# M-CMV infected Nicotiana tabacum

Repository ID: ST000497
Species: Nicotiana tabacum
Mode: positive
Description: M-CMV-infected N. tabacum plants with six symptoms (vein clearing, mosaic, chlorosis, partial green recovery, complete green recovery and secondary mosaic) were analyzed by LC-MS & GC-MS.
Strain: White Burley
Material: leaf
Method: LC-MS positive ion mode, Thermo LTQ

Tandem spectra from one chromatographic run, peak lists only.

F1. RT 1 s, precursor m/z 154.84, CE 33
-----
m/z 155.01 (8);
m/z 138.04 (6);
m/z 136.91 (100);
m/z 135.88 (62);
m/z 122.91 (5);
m/z 109.94 (6);
m/z 108.91 (18);
m/z 94.94 (8)
-----

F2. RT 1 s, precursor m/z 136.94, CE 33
-----
m/z 136.84 (4);
m/z 118.70 (100)
-----

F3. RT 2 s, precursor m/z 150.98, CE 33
-----
m/z 150.96 (19);
m/z 132.90 (100);
m/z 131.95 (23);
m/z 122.96 (49);
m/z 122.02 (7)
-----

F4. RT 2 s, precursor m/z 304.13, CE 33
-----
m/z 286.91 (100);
m/z 285.86 (7);
m/z 199.01 (18)
-----

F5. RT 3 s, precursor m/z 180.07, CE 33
-----
m/z 163.15 (100);
m/z 162.08 (14);
m/z 160.89 (12);
m/z 150.99 (5);
m/z 147.00 (8);
m/z 134.95 (12);
m/z 134.04 (64);
m/z 132.96 (63);
m/z 132.05 (10)
-----

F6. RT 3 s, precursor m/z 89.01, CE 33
-----
m/z 88.88 (100);
m/z 60.88 (23)
-----

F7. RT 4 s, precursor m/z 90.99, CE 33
-----
m/z 90.92 (100);
m/z 72.93 (16);
m/z 62.97 (1);
m/z 61.92 (1);
m/z 60.96 (2)
-----

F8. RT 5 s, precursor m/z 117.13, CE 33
-----
m/z 116.99 (72);
m/z 99.89 (20);
m/z 98.86 (38);
m/z 98.00 (13);
m/z 89.01 (6);
m/z 88.07 (11);
m/z 84.97 (14);
m/z 83.88 (100);
m/z 74.95 (5);
m/z 73.85 (11);
m/z 72.97 (6);
m/z 71.97 (13);
m/z 70.03 (5);
m/z 60.86 (53)
-----

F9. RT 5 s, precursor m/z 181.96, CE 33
-----
m/z 165.01 (4);
m/z 163.90 (17);
m/z 163.15 (10);
m/z 136.07 (7);
m/z 135.15 (42);
m/z 134.02 (100);
m/z 132.96 (45)
-----

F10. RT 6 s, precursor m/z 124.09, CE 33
-----
m/z 123.97 (46);
m/z 106.92 (100);
m/z 67.97 (6)
-----

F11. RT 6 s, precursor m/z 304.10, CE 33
-----
m/z 286.83 (100);
m/z 199.12 (18)
-----

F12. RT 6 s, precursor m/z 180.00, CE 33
-----
m/z 162.97 (100);
m/z 161.86 (15);
m/z 160.97 (10);
m/z 150.98 (7);
m/z 135.10 (15);
m/z 134.04 (41);
m/z 133.02 (59);
m/z 132.09 (11);
m/z 123.04 (4)
-----

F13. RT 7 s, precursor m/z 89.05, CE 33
-----
m/z 88.84 (100);
m/z 60.93 (23)
-----

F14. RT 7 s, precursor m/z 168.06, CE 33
-----
m/z 167.91 (4);
m/z 151.09 (59);
m/z 149.82 (100);
m/z 149.03 (36);
m/z 139.92 (8);
m/z 138.80 (9);
m/z 134.88 (5);
m/z 122.99 (6);
m/z 121.98 (15);
m/z 121.04 (23)
-----

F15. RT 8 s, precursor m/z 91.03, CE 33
-----
m/z 90.92 (100);
m/z 72.86 (13);
m/z 62.89 (1);
m/z 61.95 (2);
m/z 60.95 (1)
-----

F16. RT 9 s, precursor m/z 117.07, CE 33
-----
m/z 116.92 (68);
m/z 99.94 (17);
m/z 98.92 (51);
m/z 97.80 (9);
m/z 88.89 (8);
m/z 87.72 (9);
m/z 84.78 (14);
m/z 83.92 (100);
m/z 74.98 (5);
m/z 74.02 (9);
m/z 71.97 (5);
m/z 70.02 (6);
m/z 60.96 (45)
-----

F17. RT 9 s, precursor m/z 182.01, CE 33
-----
m/z 165.01 (5);
m/z 163.93 (28);
m/z 163.21 (10);
m/z 135.93 (6);
m/z 135.04 (40);
m/z 133.96 (100);
m/z 132.90 (48)
-----

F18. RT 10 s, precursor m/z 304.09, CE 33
-----
m/z 286.88 (100);
m/z 286.17 (22);
m/z 199.05 (22)
-----

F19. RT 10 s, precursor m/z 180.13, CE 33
-----
m/z 162.97 (100);
m/z 161.97 (19);
m/z 160.97 (9);
m/z 151.07 (5);
m/z 135.07 (20);
m/z 133.98 (76);
m/z 132.99 (71);
m/z 132.03 (8)
-----

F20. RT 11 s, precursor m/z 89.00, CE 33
-----
m/z 88.86 (100);
m/z 60.80 (20)
-----

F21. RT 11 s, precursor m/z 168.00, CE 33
-----
m/z 167.92 (5);
m/z 151.08 (49);
m/z 149.92 (100);
m/z 149.19 (41);
m/z 140.09 (10);
m/z 138.89 (10);
m/z 135.00 (7);
m/z 122.85 (5);
m/z 121.93 (17);
m/z 120.95 (24)
-----

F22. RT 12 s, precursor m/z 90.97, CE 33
-----
m/z 90.86 (100);
m/z 72.88 (16);
m/z 61.92 (2);
m/z 61.09 (2)
-----

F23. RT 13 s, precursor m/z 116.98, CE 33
-----
m/z 117.07 (64);
m/z 99.89 (18);
m/z 98.93 (39);
m/z 97.98 (12);
m/z 88.97 (7);
m/z 87.91 (9);
m/z 84.75 (14);
m/z 83.82 (100);
m/z 74.87 (4);
m/z 73.95 (9);
m/z 71.95 (4);
m/z 69.86 (5);
m/z 60.83 (36)
-----

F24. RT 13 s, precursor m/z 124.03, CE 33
-----
m/z 123.93 (46);
m/z 106.98 (100);
m/z 105.82 (4);
m/z 67.76 (6)
-----

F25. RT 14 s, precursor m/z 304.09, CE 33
-----
m/z 287.04 (100);
m/z 286.38 (23);
m/z 199.16 (25)
-----

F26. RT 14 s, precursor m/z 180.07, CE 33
-----
m/z 163.04 (100);
m/z 162.10 (20);
m/z 160.96 (12);
m/z 151.12 (4);
m/z 135.02 (18);
m/z 133.97 (51);
m/z 132.92 (53);
m/z 131.92 (7);
m/z 123.01 (5)
-----

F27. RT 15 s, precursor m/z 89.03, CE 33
-----
m/z 88.80 (100);
m/z 70.91 (1);
m/z 60.91 (19)
-----

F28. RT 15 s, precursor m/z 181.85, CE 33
-----
m/z 163.97 (19);
m/z 163.22 (10);
m/z 136.00 (5);
m/z 134.98 (42);
m/z 134.05 (100);
m/z 133.02 (46)
-----

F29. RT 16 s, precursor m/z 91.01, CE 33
-----
m/z 90.86 (100);
m/z 73.90 (1);
m/z 72.81 (16);
m/z 61.80 (2)
-----

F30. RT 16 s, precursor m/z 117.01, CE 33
-----
m/z 117.09 (85);
m/z 100.02 (15);
m/z 98.91 (45);
m/z 97.93 (17);
m/z 88.95 (8);
m/z 87.95 (12);
m/z 84.95 (17);
m/z 83.84 (100);
m/z 73.85 (9);
m/z 72.87 (4);
m/z 72.01 (7);
m/z 70.81 (4);
m/z 69.76 (4);
m/z 60.94 (47)
-----
